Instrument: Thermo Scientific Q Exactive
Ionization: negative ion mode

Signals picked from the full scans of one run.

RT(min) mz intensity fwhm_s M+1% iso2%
6.80 136.051 7.7e5 29 - -
6.80 122.061 6.6e5 40 8 -
6.87 243.081 5.3e5 65 - -
6.94 183.060 1.0e6 43 - -
6.94 118.041 8.7e5 43 - -
7.01 136.051 7.8e5 16 - -
7.01 90.019 5.6e5 47 - -
7.18 514.284 5.3e5 7 29 -
7.20 123.902 1.8e6 18 - -
7.20 192.066 1.6e6 6 - -
7.20 345.087 7.0e5 6 10 -
7.20 125.900 7.0e5 20 - -
7.20 132.868 6.8e5 17 - -
7.20 125.899 5.1e5 21 - -
7.25 201.055 8.0e5 10 8 33
7.30 357.981 8.1e5 14 - -
7.32 172.098 6.6e5 9 7 -
7.37 328.484 1.8e6 34 - -
7.37 499.656 5.9e5 30 - -
7.39 331.480 9.5e5 33 - -
7.46 463.987 6.0e5 31 - -
7.49 303.980 1.7e6 33 - -
7.51 123.949 1.8e6 33 - -
7.51 383.484 6.9e5 33 - -
7.51 498.324 6.1e5 31 - -
7.51 489.491 5.1e5 33 - -
7.54 127.943 6.2e5 33 - -
7.56 193.979 6.2e6 36 - -
7.56 197.973 4.1e6 36 - -
7.56 301.982 2.0e6 33 - -
7.56 125.946 1.8e6 33 - -
7.56 199.970 9.2e5 36 - -
7.56 305.977 6.3e5 34 - -
7.56 497.659 5.2e5 31 15 -
7.56 381.487 4.9e5 31 - -
7.58 91.967 6.9e5 33 - -
7.58 694.667 5.0e5 31 - -
7.61 355.984 1.6e6 33 - -
7.61 106.923 1.1e6 33 - -
7.61 74.940 9.1e5 34 - -
7.61 327.486 8.8e5 33 - -
7.61 407.989 6.5e5 31 - -
7.61 353.987 5.5e5 33 - -
7.61 515.992 5.4e5 31 49 85
7.63 140.976 9.7e6 34 - -
7.63 142.973 9.4e6 34 - -
7.63 195.976 8.0e6 36 - -
7.63 70.946 6.5e6 34 - -
7.63 87.972 5.7e6 34 - -
7.63 72.943 4.9e6 34 - -
7.63 89.969 4.0e6 33 - -
7.63 144.970 3.1e6 34 - -
7.63 329.483 2.1e6 34 - -
7.63 248.979 1.8e6 34 - -
7.63 330.481 1.6e6 34 - -
7.63 354.986 1.5e6 34 - -
7.63 250.976 1.2e6 34 - -
7.63 108.920 1.1e6 34 - -
7.63 409.986 1.0e6 33 43 48
7.63 246.982 1.0e6 34 - -
7.63 357.981 9.0e5 20 - -
7.63 299.985 9.0e5 33 - -
7.63 464.986 8.3e5 33 31 36
7.63 498.990 6.7e5 30 - -
7.63 460.992 6.7e5 33 - -
7.63 358.980 6.5e5 31 - -
7.63 408.987 5.1e5 31 - -
7.65 356.983 1.7e6 33 - -
7.65 462.989 1.3e6 33 - -
7.65 382.486 6.3e5 33 - -
7.65 461.991 6.2e5 31 - -
7.70 101.024 3.8e6 7 4 -
7.73 103.040 2.4e6 9 5 -
7.75 73.029 1.4e6 77 3 -
7.77 92.928 1.6e6 63 - -
7.77 94.925 1.1e6 63 - -
7.77 208.934 7.2e5 55 - -
7.82 279.038 6.0e6 7 9 33
7.82 136.051 1.2e6 29 - -
7.82 243.062 1.1e6 7 7 -
7.82 190.037 8.1e5 33 - -
7.82 243.081 6.5e5 27 - -
7.82 150.056 4.9e5 20 8 -
7.84 219.037 1.3e7 25 0 34
7.84 234.048 2.7e6 16 1 33
7.84 183.060 1.4e6 27 - -
7.84 118.041 1.4e6 30 - -
7.84 218.034 1.1e6 25 - -
7.84 90.019 8.3e5 29 - -
7.84 125.900 7.0e5 51 - -
7.84 115.040 6.6e5 41 7 15
7.87 205.050 8.0e5 68 - -
7.87 130.087 5.3e5 45 6 -
7.89 114.936 1.3e6 44 3 46
7.89 182.930 6.8e5 17 13 45
7.92 154.062 6.6e5 29 - -
7.94 126.905 2.1e6 33 - -
7.94 168.066 1.8e6 20 8 -
7.97 142.051 1.7e6 14 8 -
7.97 98.061 6.8e5 14 6 -
7.99 209.949 9.2e5 26 11 13
7.99 101.061 4.9e5 97 6 -
8.16 246.056 7.8e5 51 - -
8.21 157.036 8.6e5 10 5 -
8.38 205.098 1.7e6 10 12 -
8.67 136.891 1.0e6 95 - -
8.74 89.024 1.7e7 27 4 1
8.74 92.034 2.8e6 27 - -
8.77 134.894 3.2e6 95 - -
8.82 103.040 3.4e7 12 0 1
8.82 171.114 3.3e6 10 9 -
8.82 104.043 1.5e6 12 2 -
8.84 144.103 5.7e5 16 8 -
9.08 171.114 1.8e6 12 9 -
9.18 203.082 2.5e7 13 12 1
9.18 261.041 8.5e5 13 11 29
9.20 164.138 2.4e6 7 10 -
9.20 116.928 7.7e5 63 - -
9.20 116.050 7.4e5 11 - -
9.22 157.123 5.2e5 329 - -
9.25 147.045 9.2e6 18 10 1
9.25 293.176 1.7e6 20 - -
9.25 114.936 1.1e6 62 - -
9.25 260.059 7.5e5 17 12 -
9.27 164.071 2.3e8 18 10 -
9.27 126.905 1.9e6 56 - -
9.27 246.074 1.7e6 24 12 -
9.27 351.132 9.2e5 14 19 -
9.27 329.150 8.9e5 11 16 -
9.27 165.069 8.3e5 18 8 14
9.29 222.030 8.7e5 17 8 29
9.29 127.897 4.9e5 45 - -
9.32 119.947 6.1e5 107 - -
9.41 189.070 4.8e5 11 - -
9.46 218.000 8.3e5 11 - -
9.50 281.099 8.6e6 13 9 1
9.50 437.213 8.0e6 9 17 2
9.50 254.080 5.7e6 13 8 31
9.50 218.001 8.5e5 7 - -
9.50 276.062 6.7e5 11 9 33
9.50 303.081 5.3e5 10 9 -
9.53 164.139 8.0e5 14 - -
9.69 130.134 5.2e6 7 - -
9.69 218.000 1.0e6 6 11 -
9.69 116.928 5.1e5 6 - -
9.74 130.087 5.6e8 15 7 -
9.74 218.103 1.1e8 11 10 1
9.74 437.213 5.4e6 8 17 3
9.74 226.075 1.7e6 15 6 4
9.74 94.980 1.7e6 67 - -
9.74 146.082 1.3e6 11 9 -
9.74 88.040 7.7e5 10 3 -
9.74 322.077 7.3e5 13 - -
9.74 255.233 5.7e5 228 - -
9.76 212.090 2.8e6 22 9 -
9.76 283.164 2.1e6 12 16 -
9.76 131.084 1.9e6 15 9 -
9.76 261.182 1.6e6 11 14 -
9.76 126.905 1.2e6 10 - -
9.76 357.109 6.2e5 15 21 -
9.76 131.138 5.0e5 11 - -
9.79 130.134 7.4e6 10 6 -
9.79 190.037 7.3e6 55 7 -
9.79 253.032 7.2e5 46 10 -
9.79 134.866 5.6e5 17 - -
9.79 188.046 5.4e5 15 - -
9.79 92.928 4.7e5 12 - -
9.81 119.017 2.2e6 67 - -
9.86 130.134 6.3e6 7 7 -
9.86 130.040 4.6e6 8 - -
9.88 114.936 4.8e5 7 - -
9.92 119.947 6.2e5 35 - -
9.97 130.040 1.6e6 9 - -
10.04 126.905 1.3e6 13 - -
10.07 157.098 5.9e5 13 7 -
10.09 160.061 1.3e6 17 6 -
10.19 126.905 1.6e6 10 - -
10.19 92.034 6.3e5 39 - -
10.21 121.029 2.7e6 438 - -
10.21 83.025 5.7e5 35 - -
10.23 179.038 9.3e5 177 - -
10.26 300.167 5.1e5 15 10 -
10.28 169.098 2.5e6 10 8 -
10.28 116.035 6.6e5 11 7 -
10.28 272.099 5.0e5 21 - -
10.28 115.040 4.9e5 179 - -
10.30 268.122 4.1e6 17 10 4
10.30 226.075 3.3e6 15 6 -
10.30 212.090 2.9e6 19 - -
10.30 250.111 1.6e6 17 11 4
10.30 288.076 1.0e6 17 9 -
10.30 114.936 6.8e5 28 - -
10.30 134.866 5.4e5 19 - -
10.33 130.087 5.9e8 17 7 -
10.33 261.182 2.4e6 12 12 -
10.33 283.164 2.1e6 12 13 -
10.33 131.084 1.9e6 17 10 -
10.33 132.867 1.2e6 14 - -
10.33 119.947 6.3e5 8 - -
10.33 131.042 5.5e5 17 - -
10.35 123.902 3.2e6 36 2 41
10.35 134.864 7.4e5 18 - -
10.37 103.040 4.8e5 51 - -
10.39 130.134 7.7e6 12 7 -
10.39 137.035 7.2e5 12 - -
10.42 130.040 6.8e6 11 7 -
10.46 116.035 6.7e5 10 - -
10.51 126.905 1.6e6 13 - -
10.53 130.134 1.7e6 13 - -
10.58 126.905 1.4e6 24 - -
10.60 130.040 6.7e5 8 - -
10.63 148.043 2.4e7 19 5 5
10.65 230.046 5.6e5 39 7 4
11.45 180.066 2.9e7 27 10 1
11.45 146.966 4.2e6 57 - -
11.45 383.122 7.4e5 24 17 2
11.45 265.044 6.0e5 19 7 -
11.50 262.069 9.2e5 26 - -
11.55 156.990 4.8e5 80 5 7
11.57 141.017 9.7e6 111 4 1
11.57 217.003 6.4e6 39 7 1
11.60 201.025 3.5e6 41 13 14
11.60 83.025 6.5e5 79 - -
11.62 75.008 1.8e6 197 3 8
11.62 174.992 8.0e5 45 3 -
11.64 128.035 3.6e6 13 6 -
11.67 298.160 8.0e6 8 7 2
11.67 196.061 5.7e6 10 9 1
11.67 174.104 8.2e5 10 7 -
11.67 259.057 6.3e5 8 7 -
11.67 297.157 6.0e5 8 - -
11.69 199.969 6.7e6 8 3 9
11.69 361.156 2.3e6 10 6 -
11.71 124.007 3.9e6 8 2 5
11.71 144.030 6.6e5 13 - -
11.74 357.109 2.0e6 11 17 -
11.74 400.111 1.8e6 14 13 8
11.78 116.071 3.0e8 13 6 -
11.78 134.894 1.8e6 27 - -
11.78 125.900 1.1e6 23 - -
11.78 117.068 1.1e6 13 4 -
11.78 125.899 8.2e5 18 - -
11.81 119.017 1.9e6 23 - -
11.81 316.116 1.8e6 10 5 5
11.81 94.980 1.7e6 28 - -
11.81 198.074 1.5e6 15 7 -
11.81 212.059 5.4e5 13 - -
11.81 136.891 5.3e5 27 - -
11.83 116.032 3.9e6 8 - -
11.83 116.111 2.7e6 13 7 -
11.85 293.176 1.8e6 21 17 1
11.85 114.936 7.0e5 42 - -
11.88 116.031 2.5e6 10 - -
11.95 194.905 5.4e5 20 - -
11.99 83.025 7.6e5 30 - -
11.99 235.953 4.8e5 17 - -
12.19 284.144 1.3e6 14 6 -
12.19 74.999 5.2e5 6 - -
12.23 248.071 1.8e7 36 0 2
12.26 302.155 1.6e6 19 5 -
12.26 247.068 1.4e6 36 - -
12.26 131.044 1.1e6 7 - -
12.28 116.928 8.7e5 40 - -
12.30 104.034 1.1e6 8 - -
12.30 327.100 6.6e5 28 - -
12.33 221.053 6.5e7 29 0 33
12.33 366.150 2.4e6 24 - -
12.33 222.046 1.8e6 28 - -
12.35 179.038 5.8e5 8 - -
12.40 220.049 5.2e6 29 - -
12.40 122.045 2.1e6 21 - -
12.40 148.051 1.9e6 21 - -
12.40 179.056 1.0e6 13 - -
12.40 221.157 7.0e5 24 - -
12.40 118.082 5.8e5 14 - -
12.42 371.159 3.5e7 19 0 2
12.42 90.019 5.8e6 22 - -
12.42 370.156 5.2e6 19 - -
12.42 92.062 1.4e6 21 - -
12.42 231.081 1.2e6 22 - -
12.42 74.044 7.1e5 15 - -
12.42 135.048 6.7e5 21 - -
12.42 92.007 5.9e5 15 - -
12.42 110.045 5.0e5 11 - -
12.44 185.076 3.1e8 21 0 1
12.44 245.097 1.1e8 21 2 2
12.44 118.041 3.8e7 21 - -
12.44 123.048 3.6e7 21 0 1
12.44 167.065 3.5e7 21 0 1
12.44 184.073 2.4e7 21 - -
12.44 244.094 9.1e6 19 - -
12.44 89.043 4.6e6 21 2 -
12.44 100.030 2.7e6 21 - -
12.44 183.069 2.3e6 21 - -
12.44 104.034 1.4e6 8 - -
12.44 431.180 1.0e6 17 - -
12.44 186.080 7.4e5 19 - -
12.44 309.132 5.0e5 18 - -
12.46 92.034 7.9e7 21 0 1
12.46 74.023 4.1e7 21 - -
12.46 105.038 2.4e7 21 - -
12.46 149.055 2.2e7 21 0 1
12.46 136.051 9.1e6 21 - -
12.46 154.062 7.1e6 21 - -
12.46 91.031 3.2e6 21 - -
12.46 131.044 2.0e6 18 - -
12.46 74.999 2.0e6 21 - -
12.46 73.020 1.7e6 19 - -
12.46 87.027 1.2e6 15 - -
12.46 153.059 5.6e5 17 - -
12.49 184.995 3.5e6 17 - -
12.49 166.062 2.9e6 21 - -
12.49 117.038 2.6e6 21 - -
12.49 89.024 1.2e6 130 11 -
12.49 244.974 1.1e6 17 - -
12.49 76.039 7.0e5 14 - -
12.49 103.022 5.7e5 21 - -
12.49 118.000 5.5e5 14 - -
12.49 377.145 5.4e5 28 - -
12.49 110.045 5.2e5 6 - -
12.49 120.057 5.2e5 19 - -
12.49 102.046 5.2e5 18 - -
12.49 123.004 4.9e5 17 - -
12.51 179.056 1.0e6 7 9 10
12.51 565.228 9.8e5 29 - -
12.51 220.947 6.5e5 19 - -
12.53 379.145 1.3e7 31 - -
12.53 378.149 3.0e6 31 - -
12.53 378.142 1.9e6 32 - -
12.56 227.086 7.6e5 43 - -
12.56 74.044 6.0e5 8 - -
12.63 165.019 5.6e5 8 12 -
12.65 185.157 5.4e5 13 - -
12.72 222.134 6.3e5 23 9 -
12.74 265.083 1.0e6 9 10 -
13.11 265.083 1.5e6 15 13 -
13.11 115.051 9.3e5 7 4 -
13.16 172.958 5.0e5 66 - -
13.33 174.992 5.5e5 78 4 -
13.35 201.025 1.7e6 76 6 14
13.38 217.003 2.4e6 92 - -
13.43 359.125 5.1e5 13 19 -
13.45 200.054 8.5e5 26 - -
13.47 304.134 2.6e6 20 4 2
13.47 146.966 2.1e6 64 - -
13.47 259.091 1.7e6 20 9 -
13.47 203.028 1.3e6 21 4 -
13.47 118.010 6.1e5 9 4 -
13.47 131.035 5.7e5 20 7 -
13.50 123.902 2.0e6 56 - -
13.50 72.009 9.2e5 34 - -
13.50 125.899 4.8e5 70 - -
13.52 118.051 4.0e7 23 5 1
13.52 286.124 2.5e6 10 4 1
13.52 117.019 1.1e6 11 5 -
13.52 125.900 7.2e5 54 - -
13.52 73.029 5.3e5 173 - -
13.55 164.038 3.1e6 16 5 5
13.57 118.092 6.1e5 13 5 -
13.57 334.063 5.5e5 21 7 7
13.59 292.016 1.2e6 21 3 3
13.62 118.010 5.7e5 20 - -
13.64 103.003 2.1e6 11 4 1
13.66 114.936 1.2e6 97 - -
13.71 74.024 8.1e6 16 2 -
13.74 145.062 3.7e6 13 5 1
13.74 118.092 5.0e5 14 - -
13.76 146.046 2.8e6 10 6 -
13.76 272.108 5.7e5 10 - -
13.76 128.035 5.2e5 11 7 -
13.81 440.132 1.3e6 9 18 -
13.81 219.562 1.2e6 9 21 -
13.83 116.934 5.4e5 97 - -
13.85 115.921 1.9e6 20 - -
13.88 104.035 1.4e7 14 2 1
13.88 278.000 8.0e5 37 3 8
13.88 300.193 6.7e5 17 12 -
13.90 236.952 2.5e6 17 - -
13.90 416.144 5.8e5 16 - -
13.90 189.013 5.0e5 11 - -
13.97 194.906 1.3e7 17 - -
13.97 195.905 2.2e6 17 8 -
13.97 272.883 1.6e6 11 - -
13.97 99.926 1.0e6 20 - -
13.97 192.911 6.5e5 17 - -
14.02 174.937 2.6e6 10 - -
14.02 216.909 1.7e6 11 - -
14.04 96.960 9.8e7 8 0 4
14.04 194.927 3.1e7 7 0 9
14.04 259.839 8.6e6 7 - -
14.04 75.008 2.4e6 152 - -
14.04 179.882 1.3e6 7 - -
14.04 260.839 1.1e6 7 12 9
14.04 97.959 7.4e5 8 - -
14.04 261.835 6.7e5 7 - -
14.04 195.926 4.9e5 7 - -
14.07 196.885 4.6e6 10 - -
14.07 197.885 5.1e5 8 - -
14.09 96.990 1.1e6 7 - -
14.11 294.831 1.8e6 7 27 5
